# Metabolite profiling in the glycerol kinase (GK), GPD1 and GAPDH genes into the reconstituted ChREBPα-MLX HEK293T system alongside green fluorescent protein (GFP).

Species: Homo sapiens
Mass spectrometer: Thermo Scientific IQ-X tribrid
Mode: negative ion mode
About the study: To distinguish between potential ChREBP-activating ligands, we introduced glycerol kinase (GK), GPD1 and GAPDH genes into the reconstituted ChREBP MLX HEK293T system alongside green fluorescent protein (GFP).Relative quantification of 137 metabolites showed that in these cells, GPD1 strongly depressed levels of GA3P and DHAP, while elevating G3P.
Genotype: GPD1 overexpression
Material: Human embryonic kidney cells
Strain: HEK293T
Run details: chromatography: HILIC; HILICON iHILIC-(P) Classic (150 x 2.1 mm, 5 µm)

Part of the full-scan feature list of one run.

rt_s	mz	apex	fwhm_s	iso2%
118	87.011	2.1e5	4	-
118	187.061	1.7e5	12	-
118	231.087	1.6e5	13	-
118	153.981	1.5e5	13	-
118	138.941	1.3e5	12	-
118	450.262	1.2e5	6	-
118	212.036	1.1e5	7	-
118	128.018	1.0e5	6	-
118	71.050	9.0e4	6	-
118	179.035	8.4e4	6	-
118	87.012	7.6e4	6	-
118	93.035	5.1e4	13	-
118	228.010	4.7e4	6	-
118	81.046	4.6e4	6	-
118	610.372	4.3e4	6	-
118	87.013	4.3e4	4	-
118	106.041	3.8e4	22	-
118	107.050	3.3e4	7	-
118	175.018	3.3e4	9	-
118	252.029	3.2e4	6	-
118	261.124	3.2e4	12	-
118	95.986	2.6e4	21	-
118	118.958	2.5e4	13	-
118	301.119	2.5e4	6	-
118	237.091	2.4e4	10	-
118	229.119	2.3e4	6	-
118	154.915	1.8e4	13	-
118	198.905	1.8e4	7	-
118	185.039	1.8e4	9	-
120	133.051	6.9e4	9	-
120	200.129	4.1e4	6	-
120	438.299	3.3e4	7	-
121	374.139	3.8e4	7	-
121	134.061	3.7e4	7	-
121	153.023	2.4e4	7	-
121	103.999	1.9e4	12	-
123	199.115	2.1e5	7	-
123	147.066	2.1e5	10	-
123	231.124	1.6e5	7	-
123	275.150	1.5e5	6	-
123	563.346	1.5e5	6	-
123	85.004	1.4e5	10	-
123	540.330	1.2e5	7	-
123	116.072	8.9e4	13	-
123	73.029	8.9e4	13	-
123	437.267	8.8e4	7	-
123	245.139	8.2e4	21	-
123	189.077	8.2e4	20	-
123	461.267	7.6e4	6	-
123	93.071	7.2e4	6	-
123	265.148	7.1e4	66	-
123	78.959	6.7e4	15	-
123	570.377	6.3e4	4	-
123	201.034	6.0e4	4	-
123	270.812	5.8e4	63	-
123	566.346	5.5e4	9	-
123	117.058	5.2e4	13	-
123	198.118	5.1e4	6	-
123	520.340	5.1e4	6	-
123	259.130	4.8e4	9	-
123	457.234	4.7e4	6	-
123	257.176	4.5e4	9	-
123	289.129	4.4e4	17	-
123	295.807	4.3e4	17	-
123	85.066	4.1e4	9	-
123	126.031	4.0e4	78	-
123	330.167	3.5e4	9	-
123	204.034	3.4e4	6	-
123	169.018	3.2e4	9	-
123	167.046	3.1e4	6	-
123	261.171	2.9e4	15	-
123	463.282	2.9e4	7	-
123	521.337	2.8e4	7	-
123	127.015	2.7e4	43	-
123	116.035	2.6e4	60	-
123	82.030	2.6e4	17	-
123	238.108	2.3e4	24	-
123	473.207	2.3e4	6	-
123	253.086	2.3e4	18	-
123	95.025	2.2e4	15	-
123	401.203	1.9e4	7	-
123	132.868	1.8e4	9	-
123	110.061	1.7e4	12	-
123	289.166	1.7e4	15	-
123	259.082	1.6e4	15	-
123	122.025	1.6e4	62	-
123	217.145	1.4e4	13	-
123	109.942	1.4e4	51	-
123	256.236	1.4e4	55	-
123	136.040	1.4e4	18	-
123	169.911	1.4e4	31	-
123	134.865	1.3e4	9	-
124	99.009	2.2e5	7	-
124	155.071	1.9e5	7	-
124	187.098	1.6e5	10	-
124	80.965	1.3e5	15	-
124	174.023	1.3e5	9	-
124	199.072	1.2e5	6	-
124	219.087	1.2e5	14	-
124	111.045	1.1e5	16	-
124	74.025	8.6e4	19	-
124	237.124	8.1e4	48	-
124	257.139	7.7e4	15	-
124	568.361	7.4e4	6	-
124	83.025	7.0e4	6	-
124	494.325	6.9e4	7	-
124	580.325	5.4e4	6	-
124	180.019	4.6e4	7	-
124	295.140	4.5e4	6	-
124	156.030	4.4e4	6	-
124	98.967	4.2e4	45	-
124	203.002	4.2e4	6	-
124	328.188	4.0e4	9	-
124	187.018	3.7e4	6	-
124	431.217	3.4e4	6	-
124	221.103	3.4e4	9	-
124	109.041	3.4e4	7	-
124	215.056	3.2e4	20	-
124	102.020	3.2e4	15	-
124	71.014	3.0e4	13	-
124	273.091	2.8e4	9	-
124	96.977	2.8e4	24	-
124	239.140	2.7e4	43	-
124	170.082	2.5e4	14	-
124	221.093	2.3e4	6	-
124	205.072	2.1e4	17	-
124	342.167	2.0e4	15	-
124	227.202	2.0e4	6	-
124	449.186	1.9e4	14	-
124	216.088	1.7e4	15	-
124	94.030	1.4e4	34	-
124	233.067	1.4e4	15	-
126	235.119	2.3e5	9	-
126	537.331	1.4e5	6	-
126	151.007	1.3e5	7	-
126	206.049	1.1e5	9	-
126	203.129	1.1e5	12	-
126	117.019	1.0e5	10	-
126	105.056	7.7e4	6	-
126	247.119	6.1e4	14	-
126	133.992	4.4e4	6	-
126	421.272	3.5e4	7	-
126	530.301	3.4e4	7	-
126	125.001	3.1e4	9	-
126	433.236	3.1e4	6	-
126	261.098	2.7e4	15	-
126	313.166	1.5e4	9	-
126	148.024	1.5e4	6	-
127	98.061	1.9e5	6	-
127	185.082	1.8e5	9	-
127	177.077	1.6e5	12	-
127	407.220	1.6e5	6	-
127	98.025	1.5e5	45	-
127	177.023	1.1e5	6	-
127	395.257	1.0e5	6	-
127	126.056	9.3e4	11	-
127	83.050	9.0e4	7	-
127	259.076	5.0e4	6	-
127	231.135	4.4e4	12	-
127	125.024	3.5e4	11	-
127	86.025	3.5e4	42	-
127	247.082	2.8e4	17	-
127	201.124	2.6e4	17	-
127	180.033	2.5e4	6	-
127	109.029	1.6e4	28	-
127	284.125	1.5e4	9	-
129	91.022	1.8e5	6	-
129	227.104	1.1e5	6	-
129	227.140	8.7e4	14	-
129	178.018	7.2e4	9	-
129	255.124	5.6e4	9	-
129	169.008	3.0e4	8	-
129	163.061	2.8e4	42	-
129	125.018	2.7e4	9	-
130	528.294	1.8e5	6	-
130	161.082	1.1e5	9	-
130	381.205	1.0e5	6	-
130	169.062	8.1e4	6	-
130	145.014	5.2e4	6	-
130	125.036	5.0e4	6	-
130	203.056	3.1e4	15	-
130	273.171	2.0e4	6	-
130	127.051	1.9e4	72	-
130	277.086	1.5e4	6	-
130	81.046	1.4e4	16	-
130	160.044	1.4e4	6	-
132	144.012	2.3e5	5	-
132	145.087	2.2e5	6	-
132	131.071	2.0e5	6	-
132	186.114	1.8e5	6	-
132	137.036	1.5e5	6	-
132	243.160	1.5e5	6	-
132	84.045	1.2e5	8	-
132	277.018	1.1e5	5	-
132	229.144	1.1e5	5	-
132	316.151	9.6e4	8	-
132	189.113	9.3e4	6	-
132	251.114	9.1e4	5	-
132	97.029	8.3e4	8	-
132	174.077	8.0e4	8	-
